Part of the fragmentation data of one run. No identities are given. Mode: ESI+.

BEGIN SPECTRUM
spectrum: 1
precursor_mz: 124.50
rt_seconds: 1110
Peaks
| 58.065 | 72 |,
| 59.048 | 42 |,
| 59.071 | 16 |,
| 65.037 | 35 |,
| 72.079 | 43 |,
| 73.064 | 17 |,
| 108.080 | 16 |,
| 114.091 | 14 |,
| 118.086 | 100 |,
| 121.031 | 22 |
END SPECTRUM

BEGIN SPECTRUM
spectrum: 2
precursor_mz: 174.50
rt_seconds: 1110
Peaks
| 73.064 | 16 |,
| 102.088 | 16 |,
| 112.891 | 13 |,
| 133.063 | 13 |,
| 135.042 | 28 |,
| 149.022 | 50 |,
| 152.141 | 14 |,
| 158.152 | 100 |,
| 162.112 | 19 |,
| 170.094 | 17 |
END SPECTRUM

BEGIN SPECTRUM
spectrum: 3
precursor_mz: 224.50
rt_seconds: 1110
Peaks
| 93.071 | 27 |,
| 129.069 | 27 |,
| 149.024 | 100 |,
| 159.064 | 27 |,
| 165.056 | 28 |,
| 205.160 | 99 |,
| 207.164 | 22 |,
| 219.178 | 40 |,
| 220.178 | 57 |,
| 222.110 | 24 |
END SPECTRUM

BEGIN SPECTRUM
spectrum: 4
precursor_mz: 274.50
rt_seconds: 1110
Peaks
| 57.071 | 4 |,
| 133.102 | 3 |,
| 149.024 | 100 |,
| 150.028 | 15 |,
| 201.047 | 3 |,
| 205.087 | 8 |,
| 251.199 | 3 |,
| 253.219 | 3 |,
| 256.301 | 10 |,
| 270.311 | 13 |
END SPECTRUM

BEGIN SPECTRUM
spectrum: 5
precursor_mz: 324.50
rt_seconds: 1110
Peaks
| 112.894 | 24 |,
| 147.078 | 45 |,
| 151.097 | 20 |,
| 279.233 | 22 |,
| 291.252 | 73 |,
| 303.232 | 35 |,
| 304.297 | 100 |,
| 305.306 | 26 |,
| 313.234 | 27 |,
| 317.113 | 32 |
END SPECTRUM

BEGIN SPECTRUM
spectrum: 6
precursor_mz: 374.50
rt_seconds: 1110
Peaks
| 85.027 | 80 |,
| 147.076 | 19 |,
| 149.020 | 55 |,
| 163.073 | 36 |,
| 195.120 | 22 |,
| 335.279 | 100 |,
| 336.280 | 21 |,
| 341.266 | 66 |,
| 352.314 | 27 |,
| 357.264 | 19 |
END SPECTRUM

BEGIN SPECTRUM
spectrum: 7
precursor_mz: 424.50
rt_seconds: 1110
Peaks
| 85.027 | 19 |,
| 279.230 | 7 |,
| 341.268 | 11 |,
| 400.340 | 100 |,
| 401.345 | 53 |,
| 402.345 | 11 |,
| 407.280 | 7 |,
| 408.285 | 12 |,
| 410.288 | 4 |,
| 417.260 | 11 |
END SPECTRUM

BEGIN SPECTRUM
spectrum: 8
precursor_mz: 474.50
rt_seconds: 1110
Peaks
| 184.072 | 57 |,
| 279.229 | 41 |,
| 341.018 | 69 |,
| 445.120 | 49 |,
| 450.358 | 100 |,
| 451.361 | 87 |,
| 461.298 | 86 |,
| 464.315 | 72 |,
| 465.338 | 48 |,
| 467.276 | 48 |
END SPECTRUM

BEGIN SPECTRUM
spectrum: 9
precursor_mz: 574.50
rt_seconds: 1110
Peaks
| 133.085 | 42 |,
| 512.417 | 94 |,
| 553.314 | 100 |,
| 556.426 | 56 |,
| 559.384 | 98 |,
| 560.316 | 62 |,
| 560.387 | 46 |,
| 561.316 | 72 |,
| 571.335 | 75 |,
| 572.355 | 77 |
END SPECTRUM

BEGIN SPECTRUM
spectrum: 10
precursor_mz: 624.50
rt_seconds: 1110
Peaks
| 355.068 | 18 |,
| 556.439 | 23 |,
| 603.408 | 25 |,
| 610.176 | 28 |,
| 611.180 | 17 |,
| 612.180 | 14 |,
| 616.175 | 9 |,
| 620.434 | 100 |,
| 621.435 | 49 |,
| 622.439 | 21 |
END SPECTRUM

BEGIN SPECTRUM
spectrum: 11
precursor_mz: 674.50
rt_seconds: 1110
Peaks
| 429.084 | 6 |,
| 577.368 | 8 |,
| 600.463 | 24 |,
| 601.467 | 9 |,
| 647.434 | 14 |,
| 648.436 | 6 |,
| 651.259 | 6 |,
| 664.457 | 100 |,
| 665.461 | 44 |,
| 666.465 | 13 |
END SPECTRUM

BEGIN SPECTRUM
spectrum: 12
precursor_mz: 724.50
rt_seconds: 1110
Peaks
| 184.073 | 37 |,
| 621.394 | 13 |,
| 644.497 | 26 |,
| 645.504 | 12 |,
| 691.473 | 16 |,
| 703.577 | 39 |,
| 704.573 | 23 |,
| 708.489 | 100 |,
| 709.484 | 65 |,
| 710.486 | 14 |
END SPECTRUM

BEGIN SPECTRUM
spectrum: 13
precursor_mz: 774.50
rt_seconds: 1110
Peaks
| 184.073 | 23 |,
| 546.328 | 13 |,
| 688.516 | 35 |,
| 689.527 | 14 |,
| 752.516 | 100 |,
| 753.508 | 49 |,
| 754.511 | 22 |,
| 756.551 | 17 |,
| 758.215 | 20 |,
| 759.221 | 12 |
END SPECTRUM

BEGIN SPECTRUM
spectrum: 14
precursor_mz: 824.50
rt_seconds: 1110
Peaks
| 546.334 | 41 |,
| 548.318 | 32 |,
| 732.546 | 76 |,
| 733.557 | 28 |,
| 811.529 | 68 |,
| 812.511 | 49 |,
| 813.429 | 25 |,
| 817.462 | 100 |,
| 818.499 | 43 |,
| 819.486 | 36 |
END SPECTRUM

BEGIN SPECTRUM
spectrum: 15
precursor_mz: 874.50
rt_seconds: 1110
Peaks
| 546.333 | 67 |,
| 548.318 | 100 |,
| 578.515 | 40 |,
| 776.552 | 60 |,
| 850.781 | 49 |,
| 856.509 | 62 |,
| 861.496 | 76 |,
| 862.510 | 76 |,
| 862.606 | 57 |,
| 872.475 | 38 |
END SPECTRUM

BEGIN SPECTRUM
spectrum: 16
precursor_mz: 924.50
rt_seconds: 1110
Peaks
| 546.329 | 100 |,
| 548.312 | 70 |,
| 694.390 | 67 |,
| 830.262 | 48 |,
| 902.797 | 48 |,
| 903.499 | 52 |,
| 918.520 | 45 |,
| 920.594 | 68 |,
| 921.991 | 58 |,
| 922.323 | 45 |
END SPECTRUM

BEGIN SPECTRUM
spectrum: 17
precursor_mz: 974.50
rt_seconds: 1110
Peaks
| 487.265 | 49 |,
| 530.348 | 49 |,
| 546.339 | 100 |,
| 548.327 | 92 |,
| 676.408 | 48 |,
| 678.407 | 48 |,
| 960.165 | 52 |,
| 961.517 | 52 |,
| 962.150 | 46 |,
| 964.142 | 52 |
END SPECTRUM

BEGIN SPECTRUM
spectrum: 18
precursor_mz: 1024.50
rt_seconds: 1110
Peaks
| 546.335 | 100 |,
| 548.303 | 31 |,
| 1001.481 | 39 |,
| 1004.054 | 31 |,
| 1005.612 | 55 |,
| 1012.550 | 29 |,
| 1014.570 | 30 |,
| 1016.312 | 28 |,
| 1017.731 | 30 |,
| 1018.628 | 32 |
END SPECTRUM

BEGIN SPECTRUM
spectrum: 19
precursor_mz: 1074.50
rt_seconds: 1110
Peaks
| 546.334 | 82 |,
| 548.318 | 63 |,
| 1050.694 | 39 |,
| 1051.361 | 35 |,
| 1051.707 | 64 |,
| 1058.649 | 39 |,
| 1066.589 | 37 |,
| 1069.553 | 35 |,
| 1071.602 | 100 |,
| 1072.607 | 41 |
END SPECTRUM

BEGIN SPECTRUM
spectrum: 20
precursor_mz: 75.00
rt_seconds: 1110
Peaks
| 53.001 | 19 |,
| 53.040 | 7 |,
| 54.041 | 6 |,
| 56.055 | 5 |,
| 59.049 | 100 |,
| 60.047 | 14 |,
| 60.078 | 9 |,
| 61.033 | 6 |,
| 65.038 | 5 |,
| 69.043 | 25 |
END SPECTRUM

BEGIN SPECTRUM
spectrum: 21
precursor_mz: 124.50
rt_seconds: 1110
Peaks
| 58.064 | 46 |,
| 59.049 | 35 |,
| 59.071 | 19 |,
| 65.038 | 18 |,
| 72.078 | 13 |,
| 73.065 | 17 |,
| 77.037 | 12 |,
| 91.053 | 14 |,
| 118.085 | 100 |,
| 119.087 | 19 |
END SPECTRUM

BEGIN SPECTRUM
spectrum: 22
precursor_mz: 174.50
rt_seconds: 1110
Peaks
| 93.058 | 19 |,
| 106.068 | 17 |,
| 121.028 | 18 |,
| 133.063 | 20 |,
| 135.041 | 25 |,
| 135.100 | 19 |,
| 149.021 | 54 |,
| 158.152 | 100 |,
| 163.123 | 19 |,
| 170.095 | 16 |
END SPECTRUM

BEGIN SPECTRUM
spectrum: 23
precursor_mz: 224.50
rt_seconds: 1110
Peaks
| 145.102 | 30 |,
| 149.024 | 84 |,
| 159.067 | 30 |,
| 165.059 | 29 |,
| 177.057 | 26 |,
| 205.159 | 100 |,
| 206.160 | 22 |,
| 207.169 | 23 |,
| 217.111 | 25 |,
| 220.180 | 30 |
END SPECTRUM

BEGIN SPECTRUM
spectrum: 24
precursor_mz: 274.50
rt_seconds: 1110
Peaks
| 57.071 | 3 |,
| 121.028 | 4 |,
| 135.117 | 3 |,
| 149.023 | 100 |,
| 150.026 | 8 |,
| 161.094 | 4 |,
| 205.088 | 6 |,
| 256.300 | 10 |,
| 270.309 | 11 |,
| 271.206 | 3 |
END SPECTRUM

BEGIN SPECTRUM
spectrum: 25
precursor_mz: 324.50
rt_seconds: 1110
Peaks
| 91.052 | 22 |,
| 112.894 | 31 |,
| 119.083 | 26 |,
| 147.081 | 80 |,
| 151.097 | 22 |,
| 163.075 | 23 |,
| 291.257 | 41 |,
| 303.231 | 40 |,
| 304.301 | 100 |,
| 305.303 | 27 |
END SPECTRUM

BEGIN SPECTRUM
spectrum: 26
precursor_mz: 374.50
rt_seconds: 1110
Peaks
| 85.029 | 96 |,
| 147.080 | 23 |,
| 149.024 | 46 |,
| 163.075 | 69 |,
| 239.236 | 22 |,
| 335.281 | 100 |,
| 336.290 | 26 |,
| 341.271 | 72 |,
| 352.316 | 27 |,
| 355.288 | 23 |
END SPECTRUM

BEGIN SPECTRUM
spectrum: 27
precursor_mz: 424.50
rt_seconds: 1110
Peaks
| 85.029 | 17 |,
| 279.230 | 8 |,
| 341.270 | 9 |,
| 400.343 | 100 |,
| 401.347 | 54 |,
| 402.350 | 9 |,
| 407.288 | 5 |,
| 408.289 | 12 |,
| 409.295 | 5 |,
| 417.264 | 7 |
END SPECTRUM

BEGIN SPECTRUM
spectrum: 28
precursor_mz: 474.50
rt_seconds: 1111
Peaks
| 147.071 | 34 |,
| 184.076 | 62 |,
| 341.020 | 64 |,
| 445.126 | 46 |,
| 450.361 | 100 |,
| 451.309 | 39 |,
| 451.357 | 64 |,
| 461.295 | 75 |,
| 464.315 | 51 |,
| 467.280 | 30 |
END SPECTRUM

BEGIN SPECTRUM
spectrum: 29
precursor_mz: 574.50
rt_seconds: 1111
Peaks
| 512.411 | 51 |,
| 553.311 | 89 |,
| 554.317 | 36 |,
| 555.333 | 53 |,
| 556.436 | 32 |,
| 559.387 | 100 |,
| 560.300 | 87 |,
| 561.311 | 36 |,
| 571.339 | 49 |,
| 572.345 | 46 |
END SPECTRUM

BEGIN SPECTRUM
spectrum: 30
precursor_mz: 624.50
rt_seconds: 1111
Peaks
| 355.070 | 20 |,
| 546.321 | 11 |,
| 556.443 | 17 |,
| 603.412 | 24 |,
| 610.181 | 27 |,
| 611.189 | 16 |,
| 612.188 | 13 |,
| 620.437 | 100 |,
| 621.440 | 46 |,
| 622.439 | 22 |
END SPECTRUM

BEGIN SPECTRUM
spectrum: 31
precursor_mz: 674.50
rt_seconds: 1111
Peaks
| 133.084 | 12 |,
| 277.216 | 10 |,
| 577.374 | 9 |,
| 600.467 | 18 |,
| 601.475 | 10 |,
| 621.395 | 9 |,
| 647.435 | 27 |,
| 664.464 | 100 |,
| 665.460 | 56 |,
| 666.468 | 19 |
END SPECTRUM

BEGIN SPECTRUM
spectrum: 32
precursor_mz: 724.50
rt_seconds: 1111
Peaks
| 184.073 | 48 |,
| 621.393 | 15 |,
| 644.494 | 40 |,
| 645.502 | 17 |,
| 691.471 | 16 |,
| 703.576 | 54 |,
| 704.572 | 29 |,
| 708.492 | 100 |,
| 709.488 | 65 |,
| 710.482 | 20 |
END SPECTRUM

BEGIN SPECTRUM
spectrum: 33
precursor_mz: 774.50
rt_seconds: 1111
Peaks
| 184.072 | 20 |,
| 688.524 | 30 |,
| 689.529 | 20 |,
| 709.431 | 17 |,
| 752.517 | 100 |,
| 753.509 | 55 |,
| 754.500 | 27 |,
| 756.551 | 32 |,
| 758.220 | 18 |,
| 768.507 | 22 |
END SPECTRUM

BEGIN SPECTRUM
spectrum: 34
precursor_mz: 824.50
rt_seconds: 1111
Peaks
| 546.334 | 39 |,
| 732.544 | 95 |,
| 733.557 | 36 |,
| 807.585 | 45 |,
| 811.531 | 72 |,
| 812.535 | 58 |,
| 817.478 | 100 |,
| 818.505 | 71 |,
| 819.494 | 45 |,
| 821.545 | 35 |
END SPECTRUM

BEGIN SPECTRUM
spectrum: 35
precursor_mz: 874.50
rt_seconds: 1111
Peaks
| 546.326 | 91 |,
| 579.544 | 78 |,
| 600.494 | 93 |,
| 776.580 | 95 |,
| 777.573 | 77 |,
| 850.539 | 86 |,
| 857.490 | 81 |,
| 861.512 | 95 |,
| 862.511 | 100 |,
| 862.607 | 84 |
END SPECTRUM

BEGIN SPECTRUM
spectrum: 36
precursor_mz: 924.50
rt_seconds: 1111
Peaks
| 532.341 | 70 |,
| 546.339 | 100 |,
| 548.318 | 87 |,
| 902.591 | 80 |,
| 905.537 | 65 |,
| 906.297 | 68 |,
| 910.581 | 92 |,
| 915.713 | 72 |,
| 917.518 | 74 |,
| 920.510 | 63 |
END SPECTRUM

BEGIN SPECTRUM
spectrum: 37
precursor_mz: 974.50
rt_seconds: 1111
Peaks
| 530.365 | 53 |,
| 546.340 | 100 |,
| 548.318 | 50 |,
| 953.536 | 66 |,
| 955.517 | 59 |,
| 958.557 | 48 |,
| 961.576 | 48 |,
| 966.690 | 66 |,
| 971.274 | 66 |,
| 972.139 | 58 |
END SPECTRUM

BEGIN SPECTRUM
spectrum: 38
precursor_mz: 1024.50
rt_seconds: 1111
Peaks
| 546.336 | 100 |,
| 548.322 | 94 |,
| 1006.650 | 39 |,
| 1007.672 | 85 |,
| 1010.508 | 40 |,
| 1015.518 | 52 |,
| 1017.582 | 48 |,
| 1017.729 | 40 |,
| 1018.569 | 44 |,
| 1020.660 | 53 |
END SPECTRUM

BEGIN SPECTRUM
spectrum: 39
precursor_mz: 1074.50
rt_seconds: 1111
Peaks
| 546.327 | 87 |,
| 547.337 | 33 |,
| 548.312 | 60 |,
| 586.318 | 51 |,
| 1051.692 | 65 |,
| 1053.729 | 29 |,
| 1053.881 | 32 |,
| 1055.609 | 49 |,
| 1070.674 | 40 |,
| 1071.625 | 100 |
END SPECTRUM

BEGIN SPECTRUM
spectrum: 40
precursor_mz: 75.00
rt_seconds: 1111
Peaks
| 53.002 | 8 |,
| 53.038 | 5 |,
| 54.001 | 5 |,
| 55.052 | 5 |,
| 59.049 | 100 |,
| 60.046 | 10 |,
| 61.032 | 11 |,
| 62.961 | 6 |,
| 69.044 | 16 |,
| 72.081 | 8 |
END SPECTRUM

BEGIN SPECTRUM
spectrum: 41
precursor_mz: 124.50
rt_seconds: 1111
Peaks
| 58.065 | 60 |,
| 59.048 | 36 |,
| 59.071 | 24 |,
| 65.037 | 17 |,
| 73.064 | 14 |,
| 93.064 | 11 |,
| 108.076 | 11 |,
| 116.062 | 14 |,
| 118.084 | 100 |,
| 119.085 | 13 |
END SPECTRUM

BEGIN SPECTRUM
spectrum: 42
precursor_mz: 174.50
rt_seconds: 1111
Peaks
| 107.049 | 21 |,
| 133.066 | 20 |,
| 135.043 | 75 |,
| 149.023 | 58 |,
| 150.028 | 28 |,
| 158.096 | 21 |,
| 158.154 | 100 |,
| 162.111 | 24 |,
| 164.142 | 24 |,
| 171.104 | 22 |
END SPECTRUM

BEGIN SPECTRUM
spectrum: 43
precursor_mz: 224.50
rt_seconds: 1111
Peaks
| 73.064 | 21 |,
| 91.054 | 21 |,
| 93.069 | 25 |,
| 119.085 | 20 |,
| 145.100 | 22 |,
| 149.023 | 100 |,
| 159.067 | 25 |,
| 189.161 | 19 |,
| 205.157 | 83 |,
| 219.178 | 19 |
END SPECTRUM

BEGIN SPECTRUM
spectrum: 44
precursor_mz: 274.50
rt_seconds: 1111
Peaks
| 133.101 | 4 |,
| 149.024 | 100 |,
| 150.028 | 12 |,
| 201.050 | 4 |,
| 205.088 | 15 |,
| 221.120 | 5 |,
| 253.217 | 4 |,
| 256.301 | 19 |,
| 257.304 | 4 |,
| 270.314 | 11 |
END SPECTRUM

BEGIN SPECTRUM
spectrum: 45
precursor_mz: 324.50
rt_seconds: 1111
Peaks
| 147.078 | 100 |,
| 151.095 | 36 |,
| 163.077 | 37 |,
| 279.231 | 31 |,
| 291.254 | 64 |,
| 303.230 | 35 |,
| 304.300 | 99 |,
| 305.300 | 33 |,
| 313.241 | 41 |,
| 317.208 | 37 |
END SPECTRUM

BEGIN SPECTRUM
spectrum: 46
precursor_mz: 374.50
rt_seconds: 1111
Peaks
| 85.029 | 100 |,
| 133.088 | 15 |,
| 149.025 | 35 |,
| 163.077 | 56 |,
| 239.241 | 15 |,
| 335.284 | 58 |,
| 336.292 | 16 |,
| 341.272 | 65 |,
| 352.323 | 18 |,
| 355.073 | 16 |
END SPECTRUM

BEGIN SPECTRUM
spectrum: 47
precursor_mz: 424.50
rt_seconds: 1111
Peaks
| 85.027 | 20 |,
| 279.233 | 7 |,
| 341.272 | 10 |,
| 342.272 | 6 |,
| 400.343 | 100 |,
| 401.347 | 59 |,
| 402.348 | 12 |,
| 408.291 | 12 |,
| 409.294 | 5 |,
| 417.262 | 8 |
END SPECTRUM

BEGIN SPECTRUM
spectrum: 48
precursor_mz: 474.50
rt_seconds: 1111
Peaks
| 184.075 | 55 |,
| 341.021 | 71 |,
| 429.094 | 45 |,
| 445.121 | 68 |,
| 450.362 | 100 |,
| 451.309 | 46 |,
| 451.355 | 70 |,
| 461.301 | 54 |,
| 464.312 | 81 |,
| 465.343 | 58 |
END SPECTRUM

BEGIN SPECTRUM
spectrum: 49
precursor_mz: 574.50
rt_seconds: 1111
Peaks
| 277.216 | 27 |,
| 512.412 | 42 |,
| 553.311 | 100 |,
| 554.317 | 33 |,
| 555.324 | 26 |,
| 556.439 | 31 |,
| 559.378 | 83 |,
| 560.307 | 44 |,
| 571.336 | 48 |,
| 572.353 | 37 |
END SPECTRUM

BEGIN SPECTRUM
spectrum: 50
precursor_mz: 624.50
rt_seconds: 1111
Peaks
| 355.071 | 19 |,
| 533.344 | 11 |,
| 556.440 | 16 |,
| 603.412 | 24 |,
| 610.189 | 32 |,
| 611.188 | 13 |,
| 616.182 | 15 |,
| 620.437 | 100 |,
| 621.435 | 57 |,
| 622.443 | 14 |
END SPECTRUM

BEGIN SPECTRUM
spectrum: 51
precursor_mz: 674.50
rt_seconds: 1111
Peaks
| 577.374 | 10 |,
| 600.466 | 23 |,
| 601.479 | 11 |,
| 621.399 | 8 |,
| 647.435 | 14 |,
| 661.404 | 8 |,
| 663.427 | 8 |,
| 664.466 | 100 |,
| 665.466 | 52 |,
| 666.458 | 12 |
END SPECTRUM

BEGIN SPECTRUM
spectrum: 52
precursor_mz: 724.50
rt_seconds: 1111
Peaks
| 184.075 | 37 |,
| 621.405 | 11 |,
| 644.497 | 33 |,
| 645.501 | 11 |,
| 703.574 | 57 |,
| 704.583 | 20 |,
| 708.491 | 100 |,
| 709.429 | 11 |,
| 709.490 | 39 |,
| 710.504 | 13 |
END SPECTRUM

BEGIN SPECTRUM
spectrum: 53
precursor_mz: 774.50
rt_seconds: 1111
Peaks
| 184.073 | 33 |,
| 688.519 | 48 |,
| 689.515 | 22 |,
| 709.452 | 27 |,
| 752.513 | 100 |,
| 753.513 | 68 |,
| 754.528 | 29 |,
| 759.212 | 25 |,
| 768.494 | 22 |,
| 769.474 | 23 |
END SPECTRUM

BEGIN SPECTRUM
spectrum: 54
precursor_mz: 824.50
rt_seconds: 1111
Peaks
| 546.340 | 63 |,
| 548.305 | 60 |,
| 732.541 | 100 |,
| 733.547 | 56 |,
| 806.575 | 53 |,
| 811.534 | 97 |,
| 812.512 | 63 |,
| 816.544 | 50 |,
| 817.472 | 85 |,
| 818.516 | 58 |
END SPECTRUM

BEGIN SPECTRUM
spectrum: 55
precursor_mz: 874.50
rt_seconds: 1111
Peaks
| 546.330 | 82 |,
| 548.317 | 43 |,
| 577.519 | 43 |,
| 776.578 | 39 |,
| 858.561 | 42 |,
| 861.484 | 100 |,
| 862.478 | 49 |,
| 862.634 | 54 |,
| 863.605 | 38 |,
| 865.526 | 49 |
END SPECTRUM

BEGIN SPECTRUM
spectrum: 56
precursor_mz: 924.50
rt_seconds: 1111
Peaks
| 546.335 | 100 |,
| 548.321 | 79 |,
| 636.416 | 39 |,
| 903.504 | 41 |,
| 906.547 | 41 |,
| 908.583 | 32 |,
| 910.018 | 35 |,
| 910.528 | 44 |,
| 919.496 | 60 |,
| 922.011 | 73 |
END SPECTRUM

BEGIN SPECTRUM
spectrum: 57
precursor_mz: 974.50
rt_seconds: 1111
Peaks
| 532.333 | 40 |,
| 546.331 | 100 |,
| 548.315 | 85 |,
| 586.328 | 53 |,
| 950.679 | 59 |,
| 957.467 | 42 |,
| 962.162 | 40 |,
| 964.506 | 40 |,
| 970.427 | 40 |,
| 972.627 | 44 |
END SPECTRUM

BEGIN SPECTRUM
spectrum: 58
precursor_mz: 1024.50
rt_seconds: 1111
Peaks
| 544.318 | 57 |,
| 546.337 | 91 |,
| 548.308 | 100 |,
| 1002.707 | 46 |,
| 1006.654 | 84 |,
| 1007.984 | 60 |,
| 1011.575 | 49 |,
| 1013.434 | 46 |,
| 1015.541 | 51 |,
| 1016.656 | 51 |
END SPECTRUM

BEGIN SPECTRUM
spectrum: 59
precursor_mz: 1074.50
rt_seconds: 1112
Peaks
| 546.328 | 100 |,
| 548.313 | 90 |,
| 1050.663 | 83 |,
| 1052.408 | 45 |,
| 1052.649 | 36 |,
| 1058.711 | 50 |,
| 1060.701 | 43 |,
| 1063.854 | 38 |,
| 1064.497 | 38 |,
| 1071.611 | 65 |
END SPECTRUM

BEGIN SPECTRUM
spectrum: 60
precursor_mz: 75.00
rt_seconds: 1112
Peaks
| 53.001 | 26 |,
| 53.038 | 6 |,
| 58.028 | 7 |,
| 59.049 | 100 |,
| 60.047 | 11 |,
| 61.028 | 11 |,
| 65.038 | 6 |,
| 69.044 | 41 |,
| 70.065 | 7 |,
| 72.081 | 8 |
END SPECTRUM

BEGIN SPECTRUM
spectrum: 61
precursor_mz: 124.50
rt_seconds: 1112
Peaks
| 58.066 | 37 |,
| 59.049 | 28 |,
| 59.073 | 13 |,
| 72.080 | 16 |,
| 73.063 | 17 |,
| 114.088 | 10 |,
| 118.084 | 100 |,
| 119.084 | 14 |,
| 121.027 | 15 |,
| 122.093 | 10 |
END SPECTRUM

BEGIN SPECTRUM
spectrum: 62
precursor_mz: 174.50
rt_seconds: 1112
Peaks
| 55.056 | 28 |,
| 77.040 | 51 |,
| 107.049 | 51 |,
| 133.064 | 35 |,
| 135.042 | 38 |,
| 135.107 | 32 |,
| 149.025 | 79 |,
| 157.085 | 26 |,
| 158.156 | 100 |,
| 164.043 | 26 |
END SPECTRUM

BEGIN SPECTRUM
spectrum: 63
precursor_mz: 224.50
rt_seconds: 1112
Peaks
| 145.099 | 17 |,
| 149.021 | 73 |,
| 159.062 | 29 |,
| 165.055 | 19 |,
| 189.164 | 18 |,
| 205.157 | 100 |,
| 207.165 | 26 |,
| 217.108 | 36 |,
| 219.172 | 20 |,
| 220.180 | 37 |
END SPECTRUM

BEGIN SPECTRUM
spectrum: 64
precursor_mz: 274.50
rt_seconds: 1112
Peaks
| 57.069 | 4 |,
| 95.083 | 4 |,
| 121.026 | 5 |,
| 135.116 | 3 |,
| 149.022 | 100 |,
| 150.026 | 10 |,
| 201.047 | 5 |,
| 205.087 | 5 |,
| 256.300 | 8 |,
| 270.315 | 10 |
END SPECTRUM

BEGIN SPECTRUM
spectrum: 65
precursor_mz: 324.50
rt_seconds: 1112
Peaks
| 112.896 | 35 |,
| 147.080 | 100 |,
| 163.073 | 44 |,
| 279.230 | 27 |,
| 291.252 | 50 |,
| 303.230 | 26 |,
| 304.301 | 81 |,
| 305.306 | 34 |,
| 313.236 | 28 |,
| 317.113 | 33 |
END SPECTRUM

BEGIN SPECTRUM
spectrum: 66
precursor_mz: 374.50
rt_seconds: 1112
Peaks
| 85.029 | 100 |,
| 130.050 | 14 |,
| 149.024 | 29 |,
| 163.076 | 62 |,
| 239.238 | 14 |,
| 335.280 | 48 |,
| 336.288 | 14 |,
| 341.270 | 69 |,
| 352.318 | 13 |,
| 355.073 | 14 |
END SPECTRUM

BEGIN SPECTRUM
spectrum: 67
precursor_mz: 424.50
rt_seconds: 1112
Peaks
| 85.029 | 21 |,
| 279.231 | 5 |,
| 341.269 | 9 |,
| 400.342 | 100 |,
| 401.346 | 55 |,
| 402.348 | 12 |,
| 408.286 | 8 |,
| 409.288 | 5 |,
| 410.297 | 8 |,
| 417.261 | 5 |
END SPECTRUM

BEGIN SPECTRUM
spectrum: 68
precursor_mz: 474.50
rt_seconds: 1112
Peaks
| 184.074 | 43 |,
| 341.021 | 56 |,
| 429.094 | 31 |,
| 445.119 | 41 |,
| 450.360 | 100 |,
| 451.313 | 34 |,
| 451.360 | 38 |,
| 464.317 | 55 |,
| 465.348 | 45 |,
| 467.282 | 31 |
END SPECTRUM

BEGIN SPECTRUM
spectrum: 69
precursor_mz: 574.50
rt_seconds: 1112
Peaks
| 277.215 | 28 |,
| 512.411 | 29 |,
| 553.312 | 100 |,
| 554.314 | 47 |,
| 555.323 | 35 |,
| 559.380 | 72 |,
| 560.307 | 37 |,
| 561.313 | 40 |,
| 571.337 | 38 |,
| 572.354 | 31 |
END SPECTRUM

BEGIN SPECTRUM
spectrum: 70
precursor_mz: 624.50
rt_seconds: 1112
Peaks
| 355.072 | 20 |,
| 556.441 | 14 |,
| 603.411 | 32 |,
| 610.181 | 34 |,
| 611.186 | 18 |,
| 612.180 | 13 |,
| 616.179 | 13 |,
| 620.439 | 100 |,
| 621.443 | 38 |,
| 622.440 | 22 |
END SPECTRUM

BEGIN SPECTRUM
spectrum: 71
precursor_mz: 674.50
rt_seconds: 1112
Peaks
| 184.073 | 7 |,
| 429.088 | 8 |,
| 546.331 | 8 |,
| 577.368 | 8 |,
| 600.468 | 31 |,
| 601.468 | 9 |,
| 647.432 | 15 |,
| 664.465 | 100 |,
| 665.464 | 46 |,
| 666.470 | 19 |
END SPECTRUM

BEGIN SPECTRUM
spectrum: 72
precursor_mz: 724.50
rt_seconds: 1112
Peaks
| 184.072 | 46 |,
| 621.404 | 11 |,
| 644.487 | 27 |,
| 645.500 | 11 |,
| 701.362 | 11 |,
| 703.573 | 63 |,
| 704.576 | 24 |,
| 708.493 | 100 |,
| 709.479 | 55 |,
| 710.477 | 15 |
END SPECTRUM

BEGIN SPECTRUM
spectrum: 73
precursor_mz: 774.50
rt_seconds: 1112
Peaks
| 184.072 | 24 |,
| 546.326 | 31 |,
| 688.523 | 29 |,
| 689.529 | 21 |,
| 752.515 | 100 |,
| 753.520 | 41 |,
| 756.542 | 23 |,
| 758.228 | 32 |,
| 759.221 | 26 |,
| 767.539 | 20 |
END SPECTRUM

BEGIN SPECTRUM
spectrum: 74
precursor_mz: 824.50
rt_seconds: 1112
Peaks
| 546.336 | 71 |,
| 548.314 | 44 |,
| 732.551 | 100 |,
| 806.569 | 38 |,
| 807.577 | 40 |,
| 812.534 | 63 |,
| 815.475 | 37 |,
| 817.484 | 72 |,
| 818.507 | 48 |,
| 819.481 | 69 |
END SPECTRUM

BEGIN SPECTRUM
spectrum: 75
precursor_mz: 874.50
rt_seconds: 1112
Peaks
| 546.338 | 92 |,
| 548.317 | 72 |,
| 579.543 | 100 |,
| 776.575 | 89 |,
| 777.571 | 94 |,
| 851.495 | 78 |,
| 856.559 | 92 |,
| 861.494 | 90 |,
| 862.511 | 76 |,
| 871.396 | 92 |
END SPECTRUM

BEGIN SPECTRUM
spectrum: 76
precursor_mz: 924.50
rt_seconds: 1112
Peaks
| 546.334 | 100 |,
| 548.326 | 66 |,
| 692.380 | 71 |,
| 901.490 | 75 |,
| 901.553 | 68 |,
| 902.446 | 84 |,
| 905.444 | 68 |,
| 906.544 | 78 |,
| 911.524 | 100 |,
| 922.012 | 100 |
END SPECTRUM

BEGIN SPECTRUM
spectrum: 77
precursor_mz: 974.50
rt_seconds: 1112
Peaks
| 546.333 | 100 |,
| 548.317 | 44 |,
| 549.330 | 23 |,
| 560.292 | 22 |,
| 696.369 | 28 |,
| 900.190 | 27 |,
| 952.645 | 33 |,
| 956.149 | 34 |,
| 957.616 | 27 |,
| 962.620 | 28 |
END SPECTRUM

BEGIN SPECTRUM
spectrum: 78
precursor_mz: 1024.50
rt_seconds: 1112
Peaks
| 530.353 | 35 |,
| 546.334 | 100 |,
| 547.344 | 38 |,
| 548.309 | 89 |,
| 549.314 | 35 |,
| 1003.503 | 48 |,
| 1006.630 | 94 |,
| 1007.650 | 39 |,
| 1014.544 | 35 |,
| 1015.688 | 46 |
END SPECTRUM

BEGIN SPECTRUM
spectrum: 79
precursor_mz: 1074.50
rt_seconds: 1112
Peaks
| 546.334 | 96 |,
| 548.312 | 86 |,
| 884.234 | 45 |,
| 1051.684 | 94 |,
| 1053.438 | 77 |,
| 1056.650 | 80 |,
| 1060.552 | 44 |,
| 1069.719 | 50 |,
| 1071.608 | 56 |,
| 1072.640 | 100 |
END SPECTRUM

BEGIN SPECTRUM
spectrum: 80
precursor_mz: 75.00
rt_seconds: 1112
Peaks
| 53.003 | 10 |,
| 55.054 | 5 |,
| 58.064 | 5 |,
| 59.050 | 100 |,
| 60.054 | 6 |,
| 60.081 | 4 |,
| 61.028 | 4 |,
| 69.046 | 20 |,
| 70.065 | 4 |,
| 72.080 | 3 |
END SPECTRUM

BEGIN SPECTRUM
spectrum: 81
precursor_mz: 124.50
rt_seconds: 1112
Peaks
| 58.066 | 59 |,
| 59.050 | 23 |,
| 59.072 | 17 |,
| 65.039 | 12 |,
| 73.066 | 12 |,
| 107.070 | 13 |,
| 114.091 | 11 |,
| 118.087 | 100 |,
| 121.030 | 18 |,
| 122.098 | 14 |
END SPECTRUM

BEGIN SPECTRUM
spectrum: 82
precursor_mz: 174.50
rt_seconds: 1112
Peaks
| 117.055 | 15 |,
| 135.046 | 29 |,
| 135.103 | 15 |,
| 149.026 | 18 |,
| 157.084 | 17 |,
| 158.099 | 25 |,
| 158.156 | 100 |,
| 162.114 | 17 |,
| 163.043 | 19 |,
| 163.125 | 12 |
END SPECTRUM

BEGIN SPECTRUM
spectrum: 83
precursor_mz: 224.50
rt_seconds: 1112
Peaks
| 77.039 | 22 |,
| 91.055 | 21 |,
| 93.069 | 20 |,
| 149.023 | 88 |,
| 159.065 | 24 |,
| 205.159 | 100 |,
| 207.164 | 25 |,
| 217.106 | 23 |,
| 219.176 | 21 |,
| 220.182 | 34 |
END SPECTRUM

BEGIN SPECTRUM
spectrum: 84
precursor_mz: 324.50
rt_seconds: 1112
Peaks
| 91.053 | 25 |,
| 112.894 | 28 |,
| 131.083 | 27 |,
| 133.093 | 24 |,
| 147.078 | 52 |,
| 163.073 | 47 |,
| 291.251 | 27 |,
| 303.228 | 38 |,
| 304.299 | 100 |,
| 313.239 | 26 |
END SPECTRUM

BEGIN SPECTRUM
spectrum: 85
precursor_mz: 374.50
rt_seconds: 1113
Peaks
| 85.028 | 100 |,
| 149.025 | 33 |,
| 163.076 | 73 |,
| 239.239 | 17 |,
| 335.285 | 51 |,
| 341.268 | 69 |,
| 352.325 | 14 |,
| 355.073 | 16 |,
| 355.280 | 15 |,
| 365.136 | 23 |
END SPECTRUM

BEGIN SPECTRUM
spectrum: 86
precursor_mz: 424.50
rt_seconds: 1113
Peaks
| 85.029 | 19 |,
| 279.232 | 5 |,
| 341.267 | 9 |,
| 400.342 | 100 |,
| 401.346 | 53 |,
| 402.346 | 12 |,
| 407.286 | 3 |,
| 408.284 | 9 |,
| 409.285 | 4 |,
| 410.300 | 8 |
END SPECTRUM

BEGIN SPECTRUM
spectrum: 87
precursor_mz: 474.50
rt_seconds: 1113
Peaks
| 147.067 | 49 |,
| 184.072 | 82 |,
| 341.016 | 90 |,
| 429.090 | 43 |,
| 445.123 | 40 |,
| 450.354 | 100 |,
| 451.359 | 69 |,
| 464.312 | 80 |,
| 467.291 | 50 |,
| 471.340 | 37 |
END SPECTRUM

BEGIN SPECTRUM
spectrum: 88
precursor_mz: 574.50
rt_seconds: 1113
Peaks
| 512.419 | 20 |,
| 553.317 | 100 |,
| 554.321 | 43 |,
| 555.328 | 23 |,
| 559.388 | 52 |,
| 560.322 | 23 |,
| 560.392 | 22 |,
| 561.322 | 27 |,
| 571.342 | 26 |,
| 572.362 | 28 |
END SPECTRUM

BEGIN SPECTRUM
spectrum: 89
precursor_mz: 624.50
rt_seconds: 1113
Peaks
| 355.069 | 23 |,
| 546.331 | 12 |,
| 603.406 | 23 |,
| 610.181 | 30 |,
| 611.185 | 18 |,
| 612.174 | 13 |,
| 616.178 | 13 |,
| 620.438 | 100 |,
| 621.441 | 36 |,
| 622.438 | 24 |
END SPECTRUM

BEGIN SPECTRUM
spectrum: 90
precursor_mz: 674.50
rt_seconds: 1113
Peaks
| 184.073 | 8 |,
| 429.085 | 9 |,
| 600.469 | 25 |,
| 601.471 | 8 |,
| 647.434 | 13 |,
| 648.445 | 7 |,
| 663.416 | 9 |,
| 664.459 | 100 |,
| 665.463 | 61 |,
| 666.456 | 17 |
END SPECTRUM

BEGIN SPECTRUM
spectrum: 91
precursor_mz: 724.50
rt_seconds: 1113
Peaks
| 184.073 | 69 |,
| 621.393 | 13 |,
| 644.492 | 26 |,
| 691.457 | 11 |,
| 703.573 | 63 |,
| 704.571 | 32 |,
| 708.492 | 100 |,
| 709.490 | 62 |,
| 710.468 | 25 |,
| 711.496 | 10 |
END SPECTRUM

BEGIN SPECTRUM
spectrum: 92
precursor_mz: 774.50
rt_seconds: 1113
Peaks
| 184.072 | 26 |,
| 688.518 | 32 |,
| 752.511 | 100 |,
| 753.503 | 62 |,
| 756.548 | 44 |,
| 758.227 | 18 |,
| 759.222 | 21 |,
| 760.207 | 20 |,
| 767.563 | 23 |,
| 768.488 | 19 |
END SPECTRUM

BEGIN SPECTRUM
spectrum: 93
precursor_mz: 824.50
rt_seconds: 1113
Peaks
| 546.327 | 77 |,
| 548.312 | 55 |,
| 732.549 | 93 |,
| 753.475 | 53 |,
| 806.552 | 55 |,
| 812.518 | 73 |,
| 816.593 | 88 |,
| 817.486 | 70 |,
| 818.498 | 97 |,
| 819.517 | 100 |
END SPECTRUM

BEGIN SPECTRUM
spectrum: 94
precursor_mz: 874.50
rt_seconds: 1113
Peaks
| 546.339 | 100 |,
| 548.319 | 61 |,
| 549.318 | 59 |,
| 776.576 | 64 |,
| 820.572 | 64 |,
| 854.535 | 70 |,
| 856.552 | 61 |,
| 862.618 | 100 |,
| 863.615 | 70 |,
| 864.584 | 70 |
END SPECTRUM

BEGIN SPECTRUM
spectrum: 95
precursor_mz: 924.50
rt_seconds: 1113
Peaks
| 546.337 | 100 |,
| 547.337 | 56 |,
| 548.316 | 56 |,
| 752.337 | 45 |,
| 868.259 | 44 |,
| 905.502 | 60 |,
| 907.657 | 49 |,
| 911.493 | 46 |,
| 913.605 | 51 |,
| 916.588 | 45 |
END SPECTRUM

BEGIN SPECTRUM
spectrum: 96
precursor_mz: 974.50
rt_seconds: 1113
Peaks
| 546.325 | 100 |,
| 547.331 | 36 |,
| 548.309 | 45 |,
| 954.577 | 31 |,
| 956.176 | 34 |,
| 961.454 | 36 |,
| 962.154 | 33 |,
| 962.624 | 50 |,
| 963.634 | 41 |,
| 972.636 | 39 |
END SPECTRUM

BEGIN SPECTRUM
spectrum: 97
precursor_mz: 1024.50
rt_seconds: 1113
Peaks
| 546.329 | 100 |,
| 548.307 | 49 |,
| 1000.479 | 78 |,
| 1006.616 | 57 |,
| 1006.668 | 74 |,
| 1007.630 | 67 |,
| 1008.611 | 50 |,
| 1010.685 | 50 |,
| 1019.551 | 41 |,
| 1021.560 | 90 |
END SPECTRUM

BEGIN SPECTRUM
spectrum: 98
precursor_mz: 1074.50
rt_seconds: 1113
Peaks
| 546.336 | 80 |,
| 547.336 | 63 |,
| 548.312 | 45 |,
| 992.174 | 33 |,
| 1050.652 | 36 |,
| 1051.576 | 60 |,
| 1052.626 | 58 |,
| 1066.218 | 41 |,
| 1071.611 | 100 |,
| 1072.630 | 41 |
END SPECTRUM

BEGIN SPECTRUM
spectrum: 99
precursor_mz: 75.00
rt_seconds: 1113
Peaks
| 53.002 | 9 |,
| 53.041 | 6 |,
| 58.027 | 4 |,
| 58.065 | 4 |,
| 59.050 | 100 |,
| 60.046 | 9 |,
| 60.082 | 8 |,
| 65.037 | 5 |,
| 69.046 | 26 |,
| 72.082 | 4 |
END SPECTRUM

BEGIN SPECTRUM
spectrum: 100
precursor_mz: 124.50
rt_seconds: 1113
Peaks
| 58.065 | 97 |,
| 59.050 | 50 |,
| 59.073 | 35 |,
| 65.039 | 31 |,
| 72.080 | 16 |,
| 73.065 | 18 |,
| 77.039 | 27 |,
| 91.055 | 16 |,
| 93.057 | 16 |,
| 118.086 | 100 |
END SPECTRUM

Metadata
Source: Homo sapiens
MS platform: TripleTOF 5600+
Sample: method: SWATH positive mode; material: serum; clinical group: NASH with hepatocellular carcinoma
Data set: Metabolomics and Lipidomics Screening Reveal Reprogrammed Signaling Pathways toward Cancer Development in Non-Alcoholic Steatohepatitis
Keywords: NASH, HCC, Cancer, Metabolomics
